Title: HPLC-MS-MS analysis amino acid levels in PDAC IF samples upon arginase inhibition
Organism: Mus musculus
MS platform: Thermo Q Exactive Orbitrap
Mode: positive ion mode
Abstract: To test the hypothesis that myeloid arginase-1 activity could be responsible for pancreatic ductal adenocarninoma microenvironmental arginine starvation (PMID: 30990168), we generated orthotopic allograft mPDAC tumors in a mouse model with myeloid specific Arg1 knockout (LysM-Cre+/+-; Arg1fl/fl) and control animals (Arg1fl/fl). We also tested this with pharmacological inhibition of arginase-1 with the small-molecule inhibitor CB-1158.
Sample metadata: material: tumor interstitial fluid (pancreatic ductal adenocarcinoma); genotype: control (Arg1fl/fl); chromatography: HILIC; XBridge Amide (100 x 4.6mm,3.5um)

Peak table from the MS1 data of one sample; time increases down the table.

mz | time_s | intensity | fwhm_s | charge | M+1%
166.097 | 309 | 4.0e4 | 56 | - | -
314.798 | 309 | 3.9e4 | 27 | - | -
462.323 | 309 | 3.4e4 | 31 | - | -
300.822 | 311 | 3.0e4 | 30 | - | -
376.259 | 311 | 2.6e4 | 46 | - | -
107.967 | 312 | 6.9e4 | 34 | - | -
148.993 | 312 | 3.4e4 | 33 | - | -
81.047 | 312 | 3.3e4 | 15 | - | -
437.214 | 312 | 2.9e4 | 9 | - | -
229.096 | 312 | 2.7e4 | 28 | - | -
188.902 | 312 | 2.6e4 | 28 | - | -
139.915 | 314 | 7.9e5 | 39 | - | -
123.941 | 314 | 2.9e5 | 39 | - | -
473.264 | 314 | 2.4e5 | 50 | 1 | 29
83.062 | 314 | 1.6e5 | 5 | - | -
240.866 | 314 | 1.5e5 | 24 | - | -
224.892 | 314 | 1.4e5 | 24 | - | -
141.913 | 314 | 1.1e5 | 36 | - | -
325.843 | 314 | 6.5e4 | 12 | - | -
208.918 | 314 | 6.5e4 | 15 | - | -
341.817 | 314 | 4.8e4 | 10 | - | -
416.285 | 314 | 4.2e4 | 15 | - | -
86.024 | 314 | 4.2e4 | 43 | - | -
242.864 | 314 | 3.8e4 | 22 | - | -
309.869 | 314 | 3.7e4 | 12 | - | -
447.346 | 314 | 3.2e4 | 43 | - | -
438.378 | 314 | 3.2e4 | 27 | - | -
426.795 | 314 | 3.0e4 | 10 | - | -
164.967 | 314 | 2.8e4 | 40 | - | -
180.109 | 315 | 5.2e4 | 40 | - | -
460.311 | 315 | 5.2e4 | 15 | - | -
253.133 | 315 | 5.0e4 | 9 | - | -
184.060 | 315 | 3.8e4 | 12 | - | -
79.042 | 315 | 2.8e4 | 39 | - | -
173.078 | 315 | 2.8e4 | 17 | - | -
288.289 | 318 | 2.2e5 | 10 | 1 | 14
330.336 | 318 | 7.7e4 | 26 | - | -
207.124 | 318 | 6.3e4 | 25 | - | -
356.352 | 318 | 4.5e4 | 13 | - | -
481.240 | 318 | 4.2e4 | 15 | - | -
141.066 | 318 | 2.9e4 | 50 | - | -
346.331 | 320 | 4.3e5 | 19 | 1 | 22
372.347 | 320 | 7.1e4 | 26 | - | -
374.362 | 320 | 6.6e4 | 26 | - | -
194.066 | 320 | 4.6e4 | 10 | - | -
274.274 | 321 | 1.0e5 | 9 | - | -
313.321 | 321 | 6.1e4 | 10 | - | -
82.042 | 321 | 3.2e4 | 49 | - | -
96.802 | 322 | 1.2e5 | 7 | - | -
326.377 | 322 | 1.2e5 | 7 | - | -
354.275 | 322 | 6.4e4 | 7 | - | -
253.165 | 322 | 4.8e4 | 6 | - | -
328.321 | 322 | 3.8e4 | 18 | - | -
302.305 | 324 | 7.5e5 | 7 | 1 | 20
174.149 | 324 | 6.7e5 | 7 | 1 | 10
450.358 | 324 | 6.1e5 | 7 | 1 | 26
422.326 | 324 | 6.0e5 | 7 | 1 | 25
414.357 | 324 | 5.9e5 | 6 | 1 | 28
258.279 | 324 | 5.8e5 | 6 | 1 | 18
228.268 | 324 | 4.9e5 | 7 | - | -
206.982 | 324 | 4.4e5 | 7 | - | -
476.373 | 324 | 4.0e5 | 6 | 1 | 33
270.315 | 324 | 3.9e5 | 6 | - | -
446.325 | 324 | 3.3e5 | 7 | - | -
360.362 | 324 | 3.2e5 | 7 | 1 | 22
371.326 | 324 | 3.1e5 | 6 | - | -
214.253 | 324 | 2.9e5 | 7 | 1 | 22
286.310 | 324 | 2.9e5 | 7 | - | -
335.221 | 324 | 2.4e5 | 7 | - | -
442.388 | 324 | 2.3e5 | 6 | - | -
358.243 | 324 | 2.3e5 | 6 | - | -
484.435 | 324 | 2.2e5 | 6 | - | -
200.237 | 324 | 2.1e5 | 6 | - | -
402.269 | 324 | 2.1e5 | 6 | - | -
431.240 | 324 | 2.0e5 | 7 | - | -
480.403 | 324 | 2.0e5 | 6 | - | -
298.346 | 324 | 2.0e5 | 7 | - | -
431.177 | 324 | 2.0e5 | 9 | - | -
423.198 | 324 | 1.9e5 | 6 | - | -
472.341 | 324 | 1.9e5 | 7 | - | -
282.279 | 324 | 1.9e5 | 6 | - | -
298.274 | 324 | 1.8e5 | 6 | - | -
482.420 | 324 | 1.8e5 | 7 | - | -
314.217 | 324 | 1.7e5 | 7 | - | -
242.284 | 324 | 1.7e5 | 6 | - | -
299.161 | 324 | 1.7e5 | 7 | - | -
446.293 | 324 | 1.7e5 | 6 | - | -
474.357 | 324 | 1.6e5 | 7 | - | -
138.091 | 324 | 1.6e5 | 6 | - | -
244.263 | 324 | 1.6e5 | 6 | - | -
412.342 | 324 | 1.5e5 | 6 | - | -
490.324 | 324 | 1.5e5 | 10 | - | -
299.149 | 324 | 1.4e5 | 7 | - | -
467.225 | 324 | 1.4e5 | 7 | - | -
218.190 | 324 | 1.3e5 | 6 | - | -
337.104 | 324 | 1.3e5 | 6 | - | -
268.204 | 324 | 1.3e5 | 6 | - | -
285.290 | 324 | 1.2e5 | 6 | - | -
379.173 | 324 | 1.2e5 | 7 | - | -
317.211 | 324 | 1.2e5 | 6 | - | -
185.128 | 324 | 1.1e5 | 7 | - | -
316.175 | 324 | 1.1e5 | 6 | - | -
443.232 | 324 | 1.1e5 | 6 | - | -
175.034 | 324 | 1.0e5 | 7 | - | -
318.279 | 324 | 8.9e4 | 7 | - | -
337.237 | 324 | 8.9e4 | 6 | - | -
469.196 | 324 | 8.8e4 | 6 | - | -
335.146 | 324 | 7.8e4 | 6 | - | -
313.237 | 324 | 7.8e4 | 7 | - | -
314.341 | 324 | 7.5e4 | 6 | - | -
182.081 | 324 | 7.3e4 | 10 | - | -
228.232 | 324 | 7.1e4 | 98 | - | -
236.166 | 324 | 6.4e4 | 10 | - | -
150.055 | 324 | 5.4e4 | 12 | - | -
250.201 | 324 | 5.0e4 | 19 | - | -
213.160 | 324 | 4.7e4 | 20 | - | -
394.295 | 325 | 6.7e5 | 7 | 1 | 29
191.008 | 325 | 3.7e5 | 7 | - | -
467.248 | 325 | 3.5e5 | 10 | 1 | 26
386.326 | 325 | 3.2e5 | 7 | 1 | 28
401.261 | 325 | 2.0e5 | 6 | 2 | 35
423.275 | 325 | 1.8e5 | 7 | - | -
489.314 | 325 | 1.6e5 | 7 | 2 | 52
391.188 | 325 | 1.5e5 | 7 | - | -
379.248 | 325 | 1.5e5 | 6 | - | -
318.300 | 325 | 1.3e5 | 13 | - | -
420.309 | 325 | 1.2e5 | 6 | - | -
316.284 | 325 | 1.2e5 | 6 | - | -
141.102 | 325 | 7.7e4 | 60 | - | -
384.311 | 325 | 6.5e4 | 6 | - | -
352.248 | 325 | 6.2e4 | 6 | - | -
274.191 | 325 | 5.6e4 | 6 | - | -
93.045 | 325 | 2.9e4 | 97 | - | -
329.316 | 327 | 6.8e5 | 7 | 1 | 22
497.235 | 327 | 6.5e5 | 7 | 1 | 16
305.157 | 327 | 5.0e5 | 7 | 1 | 10
349.183 | 327 | 3.0e5 | 7 | - | -
283.175 | 327 | 2.6e5 | 9 | - | -
393.209 | 327 | 2.2e5 | 6 | - | -
472.399 | 327 | 1.8e5 | 6 | 1 | 28
437.235 | 327 | 1.6e5 | 6 | - | -
392.279 | 327 | 1.5e5 | 7 | - | -
288.253 | 327 | 1.5e5 | 9 | - | -
241.191 | 327 | 1.2e5 | 6 | - | -
327.201 | 327 | 9.8e4 | 6 | - | -
185.165 | 327 | 9.8e4 | 7 | - | -
290.127 | 327 | 9.7e4 | 9 | - | -
410.266 | 327 | 9.2e4 | 6 | - | -
467.803 | 327 | 7.0e4 | 7 | - | -
332.244 | 327 | 5.9e4 | 9 | - | -
169.097 | 327 | 4.2e4 | 20 | - | -
418.243 | 327 | 3.2e4 | 105 | - | -
114.055 | 327 | 3.0e4 | 59 | - | -
261.131 | 328 | 5.1e5 | 9 | - | -
212.149 | 328 | 2.4e5 | 10 | - | -
358.295 | 328 | 8.0e4 | 7 | - | -
99.055 | 328 | 6.8e4 | 95 | - | -
262.074 | 328 | 5.8e4 | 16 | - | -
470.384 | 328 | 5.0e4 | 10 | - | -
297.202 | 328 | 5.0e4 | 6 | - | -
357.142 | 328 | 4.9e4 | 6 | - | -
343.295 | 330 | 5.2e5 | 10 | 1 | 20
464.336 | 330 | 1.9e5 | 12 | 1 | 32
440.306 | 330 | 1.5e5 | 17 | - | -
381.251 | 330 | 7.1e4 | 9 | - | -
82.042 | 330 | 3.3e4 | 45 | - | -
272.185 | 331 | 1.4e5 | 12 | - | -
143.081 | 331 | 5.6e4 | 51 | - | -
228.173 | 331 | 5.1e4 | 9 | - | -
209.165 | 331 | 4.5e4 | 9 | - | -
453.167 | 331 | 3.0e4 | 20 | - | -
253.133 | 333 | 1.7e5 | 9 | - | -
452.313 | 333 | 1.4e5 | 10 | - | -
212.938 | 333 | 6.8e4 | 10 | - | -
184.073 | 333 | 6.3e4 | 23 | - | -
196.964 | 333 | 5.9e4 | 10 | - | -
79.041 | 333 | 5.1e4 | 16 | - | -
490.352 | 333 | 4.2e4 | 7 | - | -
105.066 | 333 | 3.3e4 | 67 | - | -
71.306 | 333 | 2.8e4 | 6 | - | -
124.999 | 333 | 2.6e4 | 12 | - | -
124.052 | 334 | 4.7e5 | 12 | 1 | 7
164.082 | 334 | 1.7e5 | 19 | - | -
441.331 | 334 | 1.3e5 | 12 | 1 | 29
206.138 | 334 | 9.8e4 | 16 | - | -
80.049 | 334 | 9.8e4 | 28 | - | -
119.060 | 334 | 9.1e4 | 14 | - | -
468.367 | 334 | 6.6e4 | 9 | - | -
462.297 | 335 | 1.7e5 | 12 | 1 | 27
208.154 | 335 | 9.4e4 | 14 | - | -
284.056 | 335 | 4.3e4 | 19 | - | -
143.118 | 335 | 3.7e4 | 19 | - | -
434.312 | 335 | 3.2e4 | 45 | - | -
132.066 | 335 | 3.1e4 | 47 | - | -
243.181 | 335 | 3.1e4 | 6 | - | -
80.032 | 335 | 2.6e4 | 28 | - | -
189.052 | 337 | 7.5e5 | 12 | 1 | 6
173.078 | 337 | 5.5e5 | 12 | 1 | 6
151.096 | 337 | 4.1e5 | 14 | 1 | 7
444.368 | 337 | 3.6e5 | 12 | 1 | 31
168.123 | 337 | 1.9e5 | 12 | - | -
266.173 | 337 | 6.5e4 | 12 | - | -
356.279 | 337 | 4.5e4 | 16 | - | -
331.205 | 337 | 3.7e4 | 9 | - | -
466.351 | 337 | 3.6e4 | 9 | - | -
78.033 | 337 | 2.8e4 | 9 | - | -
476.253 | 338 | 1.9e5 | 12 | 1 | 27
176.992 | 338 | 1.6e5 | 17 | - | -
302.243 | 338 | 1.4e5 | 13 | - | -
192.966 | 338 | 1.4e5 | 19 | - | -
226.180 | 338 | 1.1e5 | 13 | - | -
271.274 | 338 | 8.2e4 | 13 | - | -
282.146 | 338 | 6.4e4 | 13 | - | -
279.647 | 338 | 5.6e4 | 13 | - | -
161.018 | 338 | 4.7e4 | 17 | - | -
303.228 | 338 | 3.8e4 | 12 | - | -
157.142 | 338 | 2.7e4 | 16 | - | -
244.191 | 340 | 2.7e5 | 14 | 1 | 17
460.279 | 340 | 9.1e4 | 12 | 1 | 40
381.215 | 340 | 8.7e4 | 16 | 1 | 24
365.240 | 340 | 4.4e4 | 15 | - | -
104.107 | 340 | 4.2e4 | 25 | - | -
304.230 | 340 | 3.1e4 | 9 | - | -
462.321 | 340 | 3.0e4 | 9 | - | -
357.285 | 341 | 1.4e5 | 14 | - | -
288.160 | 341 | 7.3e4 | 10 | - | -
366.263 | 341 | 6.5e4 | 12 | 1 | 31
221.170 | 341 | 5.3e4 | 13 | - | -
197.090 | 341 | 3.7e4 | 14 | - | -
212.971 | 341 | 3.1e4 | 10 | - | -
194.964 | 341 | 3.0e4 | 9 | - | -
394.289 | 341 | 2.9e4 | 26 | - | -
109.076 | 341 | 2.7e4 | 47 | - | -
343.259 | 343 | 7.3e5 | 15 | 1 | 18
298.096 | 343 | 5.6e5 | 13 | 1 | 12
401.312 | 343 | 5.3e5 | 15 | 1 | 20
442.352 | 343 | 2.7e5 | 10 | 1 | 28
124.083 | 343 | 8.8e4 | 12 | - | -
478.327 | 343 | 4.9e4 | 20 | - | -
303.239 | 343 | 3.5e4 | 12 | - | -
166.097 | 343 | 3.0e4 | 52 | - | -
302.305 | 344 | 1.5e5 | 13 | 1 | 20
436.281 | 344 | 3.9e4 | 10 | - | -
237.029 | 344 | 2.8e4 | 10 | - | -
186.988 | 346 | 6.7e4 | 12 | - | -
202.962 | 346 | 5.3e4 | 13 | - | -
497.373 | 346 | 4.3e4 | 9 | - | -
240.028 | 346 | 2.8e4 | 22 | - | -
496.409 | 346 | 2.6e4 | 10 | - | -
353.232 | 347 | 4.5e5 | 15 | 1 | 22
342.263 | 347 | 3.2e5 | 13 | - | -
302.214 | 347 | 2.8e5 | 12 | 1 | 20
440.336 | 347 | 2.3e5 | 15 | 1 | 14
111.055 | 347 | 6.4e4 | 38 | - | -
438.320 | 347 | 4.9e4 | 9 | - | -
348.274 | 347 | 4.4e4 | 22 | - | -
247.009 | 347 | 3.3e4 | 9 | - | -
157.170 | 347 | 2.9e4 | 37 | - | -
330.336 | 347 | 2.8e4 | 12 | - | -
482.324 | 348 | 7.5e5 | 12 | 1 | 27
339.240 | 348 | 8.1e4 | 10 | - | -
240.232 | 348 | 7.4e4 | 10 | - | -
438.280 | 348 | 4.7e4 | 12 | - | -
423.214 | 348 | 3.7e4 | 13 | - | -
221.055 | 348 | 2.9e4 | 13 | - | -
416.267 | 348 | 2.8e4 | 7 | - | -
429.295 | 348 | 2.8e4 | 16 | - | -
118.066 | 350 | 1.1e5 | 26 | - | -
323.266 | 350 | 4.1e4 | 12 | - | -
448.744 | 350 | 3.3e4 | 9 | - | -
144.175 | 350 | 3.1e4 | 13 | - | -
460.293 | 351 | 1.0e5 | 13 | 2 | 37
480.308 | 353 | 5.0e5 | 15 | 1 | 28
416.337 | 353 | 3.2e5 | 15 | 1 | 24
300.289 | 353 | 2.2e5 | 13 | - | -
468.344 | 353 | 1.2e5 | 15 | 1 | 24
131.081 | 353 | 8.7e4 | 29 | - | -
492.771 | 353 | 8.1e4 | 13 | 2 | 41
470.758 | 353 | 6.0e4 | 12 | - | -
410.266 | 353 | 3.8e4 | 12 | - | -
300.199 | 354 | 4.3e5 | 15 | 1 | 17
245.099 | 354 | 3.5e4 | 19 | - | -
481.223 | 354 | 3.2e4 | 12 | - | -
244.787 | 354 | 2.8e4 | 22 | - | -
250.093 | 356 | 4.7e5 | 15 | 1 | 10
100.039 | 356 | 3.8e4 | 48 | - | -
286.212 | 356 | 3.1e4 | 13 | - | -
459.351 | 357 | 7.7e4 | 13 | - | -
186.828 | 357 | 3.3e4 | 25 | - | -
86.024 | 357 | 3.2e4 | 48 | - | -
468.308 | 359 | 5.0e5 | 12 | 1 | 23
466.329 | 359 | 2.0e5 | 15 | 1 | 28
161.993 | 359 | 4.9e4 | 34 | - | -
172.851 | 359 | 4.2e4 | 24 | - | -
470.370 | 360 | 6.9e5 | 13 | 1 | 24
478.292 | 360 | 3.6e5 | 22 | 1 | 24
414.321 | 360 | 1.4e5 | 10 | 1 | 25
330.250 | 360 | 9.3e4 | 16 | - | -
372.274 | 360 | 4.6e4 | 10 | - | -
274.237 | 360 | 4.6e4 | 34 | - | -
490.291 | 360 | 3.8e4 | 9 | - | -
477.246 | 360 | 3.7e4 | 13 | - | -
118.830 | 360 | 2.8e4 | 12 | - | -
204.967 | 360 | 2.7e4 | 26 | - | -
124.087 | 362 | 5.4e5 | 29 | 1 | 6
218.943 | 362 | 4.8e5 | 45 | 1 | 5
440.313 | 362 | 4.7e5 | 7 | 1 | 23
234.917 | 362 | 2.0e5 | 45 | - | -
340.248 | 362 | 1.2e5 | 12 | 1 | 18
434.180 | 362 | 1.2e5 | 10 | 1 | 23
388.269 | 362 | 9.8e4 | 28 | - | -
492.248 | 362 | 9.3e4 | 9 | - | -
198.010 | 362 | 7.3e4 | 51 | - | -
300.946 | 362 | 6.9e4 | 35 | - | -
452.277 | 362 | 6.8e4 | 9 | - | -
476.275 | 362 | 6.6e4 | 10 | - | -
319.115 | 362 | 5.4e4 | 18 | - | -
316.920 | 362 | 5.3e4 | 28 | - | -
372.285 | 362 | 4.9e4 | 12 | - | -
456.316 | 362 | 3.9e4 | 13 | - | -
298.185 | 362 | 3.7e4 | 12 | - | -
337.237 | 362 | 3.7e4 | 13 | - | -
465.261 | 362 | 3.1e4 | 41 | - | -
433.220 | 362 | 3.0e4 | 7 | - | -
412.305 | 363 | 1.6e5 | 7 | - | -
328.248 | 363 | 1.1e5 | 12 | - | -
122.964 | 363 | 9.8e4 | 44 | - | -
430.338 | 363 | 9.4e4 | 12 | 1 | 27
382.258 | 363 | 6.7e4 | 9 | - | -
284.972 | 363 | 5.8e4 | 38 | - | -
182.190 | 363 | 5.6e4 | 10 | - | -
250.956 | 363 | 4.8e4 | 18 | - | -
170.854 | 363 | 4.3e4 | 26 | - | -
246.784 | 363 | 3.8e4 | 24 | - | -
121.970 | 363 | 3.1e4 | 39 | - | -
455.109 | 363 | 2.8e4 | 12 | - | -
276.199 | 365 | 7.5e4 | 9 | - | -
181.020 | 365 | 4.0e4 | 31 | - | -
339.011 | 365 | 2.9e4 | 7 | - | -
344.227 | 365 | 2.6e4 | 21 | - | -
388.305 | 366 | 2.4e5 | 9 | 1 | 26
303.120 | 366 | 1.3e5 | 9 | - | -
338.232 | 366 | 1.1e5 | 9 | - | -
282.191 | 366 | 8.1e4 | 10 | - | -
203.139 | 366 | 6.8e4 | 13 | - | -
183.113 | 366 | 6.1e4 | 15 | - | -
388.254 | 366 | 3.0e4 | 6 | - | -
261.131 | 366 | 2.9e4 | 24 | - | -
410.289 | 366 | 2.9e4 | 6 | - | -
274.183 | 368 | 2.6e5 | 7 | 1 | 14
289.223 | 368 | 2.5e5 | 9 | - | -
386.289 | 368 | 2.1e5 | 9 | 1 | 27
354.985 | 368 | 4.4e4 | 10 | - | -
266.930 | 368 | 3.6e4 | 15 | - | -
231.170 | 368 | 3.5e4 | 10 | - | -
239.079 | 368 | 3.3e4 | 13 | - | -
188.175 | 368 | 2.9e4 | 13 | - | -
217.166 | 368 | 2.9e4 | 9 | - | -
152.071 | 368 | 2.8e4 | 36 | - | -
231.206 | 368 | 2.7e4 | 7 | - | -
314.232 | 369 | 4.8e5 | 9 | 1 | 17
259.176 | 369 | 2.6e5 | 12 | 1 | 10
168.113 | 369 | 1.0e5 | 12 | - | -
266.196 | 369 | 8.3e4 | 16 | - | -
288.178 | 369 | 5.6e4 | 12 | - | -
181.037 | 369 | 3.5e4 | 16 | - | -
260.222 | 369 | 3.0e4 | 22 | - | -
246.206 | 371 | 3.2e5 | 25 | 1 | 14
384.274 | 371 | 1.9e5 | 9 | 1 | 18
358.269 | 371 | 1.6e5 | 9 | 1 | 20
174.185 | 371 | 1.5e5 | 7 | - | -
416.322 | 371 | 1.5e5 | 9 | 1 | 24
223.273 | 371 | 9.4e4 | 13 | - | -
286.249 | 371 | 9.1e4 | 31 | - | -
154.086 | 371 | 6.0e4 | 20 | - | -
208.144 | 371 | 4.5e4 | 15 | - | -
141.139 | 371 | 3.2e4 | 13 | - | -
261.217 | 371 | 3.0e4 | 10 | - | -
275.068 | 371 | 2.6e4 | 6 | - | -
172.972 | 372 | 5.4e5 | 13 | - | -
188.946 | 372 | 4.2e5 | 14 | - | -
156.998 | 372 | 1.7e5 | 13 | - | -
312.217 | 372 | 1.2e5 | 10 | 1 | 20
232.993 | 372 | 1.2e5 | 14 | - | -
302.232 | 372 | 4.2e4 | 7 | - | -
498.355 | 372 | 3.6e4 | 6 | - | -
174.970 | 372 | 3.5e4 | 12 | - | -
127.050 | 372 | 3.3e4 | 12 | - | -
147.162 | 372 | 2.7e4 | 12 | - | -
158.843 | 375 | 4.0e5 | 13 | - | -
156.845 | 375 | 3.6e5 | 14 | - | -
175.048 | 375 | 2.3e5 | 9 | - | -
191.022 | 375 | 2.1e5 | 7 | - | -
142.869 | 375 | 1.8e5 | 14 | - | -
360.274 | 375 | 1.8e5 | 9 | - | -
217.019 | 375 | 1.3e5 | 13 | - | -
161.092 | 375 | 7.3e4 | 14 | - | -
190.944 | 375 | 5.7e4 | 13 | - | -
160.841 | 375 | 5.0e4 | 14 | - | -
187.107 | 375 | 3.6e4 | 12 | - | -
